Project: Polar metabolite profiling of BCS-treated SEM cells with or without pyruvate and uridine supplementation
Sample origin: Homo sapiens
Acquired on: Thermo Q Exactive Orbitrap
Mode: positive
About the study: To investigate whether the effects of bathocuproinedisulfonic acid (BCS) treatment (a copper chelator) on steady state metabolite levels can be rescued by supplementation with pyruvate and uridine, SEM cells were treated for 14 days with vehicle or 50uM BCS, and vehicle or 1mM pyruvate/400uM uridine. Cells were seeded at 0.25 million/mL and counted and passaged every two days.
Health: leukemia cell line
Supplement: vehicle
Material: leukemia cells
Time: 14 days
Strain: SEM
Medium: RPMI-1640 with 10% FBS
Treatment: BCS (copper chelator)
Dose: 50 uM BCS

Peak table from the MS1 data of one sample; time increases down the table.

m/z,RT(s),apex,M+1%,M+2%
132.095,428,6.4e4,-,-
157.133,428,6.1e4,-,-
142.035,428,5.9e4,-,-
184.144,428,5.4e4,-,-
120.102,428,4.2e4,-,-
241.079,429,2.6e5,-,-
413.139,429,2.4e5,-,-
204.043,429,1.5e5,-,-
359.227,429,1.5e5,-,-
410.966,429,1.2e5,-,-
485.306,429,6.2e4,-,-
404.959,431,5.5e5,-,-
234.076,431,5.1e5,10,-
203.102,431,3.7e5,-,-
776.958,431,3.0e5,-,-
362.226,431,2.5e5,27,-
164.091,431,2.4e5,-,-
754.976,431,1.8e5,-,-
222.097,431,1.7e5,-,-
205.081,431,1.7e5,-,-
230.113,431,1.6e5,-,-
250.050,431,1.4e5,-,-
184.060,431,1.4e5,-,-
141.065,431,1.3e5,-,-
186.076,431,1.1e5,-,-
600.072,431,1.1e5,-,-
154.049,431,9.8e4,-,-
198.087,431,9.7e4,-,-
267.108,431,9.6e4,-,-
168.076,431,9.4e4,-,-
287.086,431,8.1e4,-,-
433.136,431,8.0e4,-,-
253.129,431,7.3e4,-,-
149.070,431,6.7e4,-,-
371.190,431,6.7e4,-,-
227.102,431,6.4e4,-,-
216.097,431,6.0e4,-,-
279.057,431,5.5e4,-,-
367.003,432,6.3e5,14,-
337.029,432,5.6e5,-,-
418.959,432,5.4e5,-,-
189.086,432,5.1e5,-,-
139.050,432,5.1e5,-,-
261.143,432,4.8e5,10,-
256.092,432,4.0e5,-,-
653.099,432,3.6e5,33,-
168.011,432,3.0e5,-,-
123.096,432,2.7e5,-,-
559.994,432,2.4e5,24,51
346.052,432,2.4e5,-,-
167.081,432,1.9e5,-,-
245.076,432,1.9e5,-,-
319.018,432,1.8e5,-,-
258.107,432,1.8e5,-,-
101.107,432,1.7e5,-,-
128.070,432,1.6e5,-,-
784.950,432,1.4e5,-,-
259.092,432,1.4e5,-,-
228.097,432,1.3e5,-,-
176.037,432,1.3e5,-,-
486.061,432,1.2e5,-,-
144.065,432,1.2e5,-,-
172.060,432,1.2e5,-,-
188.091,432,1.1e5,-,-
348.993,432,1.1e5,-,-
201.086,432,1.1e5,-,-
806.934,432,1.0e5,-,-
244.080,432,9.3e4,-,-
213.087,432,8.9e4,-,-
173.092,432,8.0e4,-,-
457.302,432,7.8e4,-,-
249.107,432,7.5e4,-,-
188.055,432,7.3e4,-,-
158.026,432,7.2e4,-,-
317.046,432,6.7e4,-,-
258.096,432,6.7e4,-,-
187.071,432,6.5e4,-,-
174.076,432,6.4e4,-,-
243.097,432,6.2e4,-,-
156.065,432,6.1e4,-,-
271.092,432,5.7e4,-,-
196.096,432,5.7e4,-,-
140.070,432,5.5e4,-,-
111.044,432,5.5e4,-,-
325.208,432,5.0e4,-,-
141.091,432,4.8e4,-,-
190.107,434,5.8e5,11,17
187.107,434,3.4e5,-,-
158.044,434,3.2e5,-,-
207.062,434,3.1e5,17,-
157.060,434,2.7e5,-,-
217.117,434,2.5e5,-,-
117.067,434,2.3e5,-,-
217.081,434,1.9e5,-,-
128.034,434,1.7e5,-,-
324.038,434,1.7e5,-,-
176.992,434,1.6e5,-,-
276.070,434,1.6e5,-,-
542.959,434,1.6e5,-,-
325.062,434,1.5e5,-,-
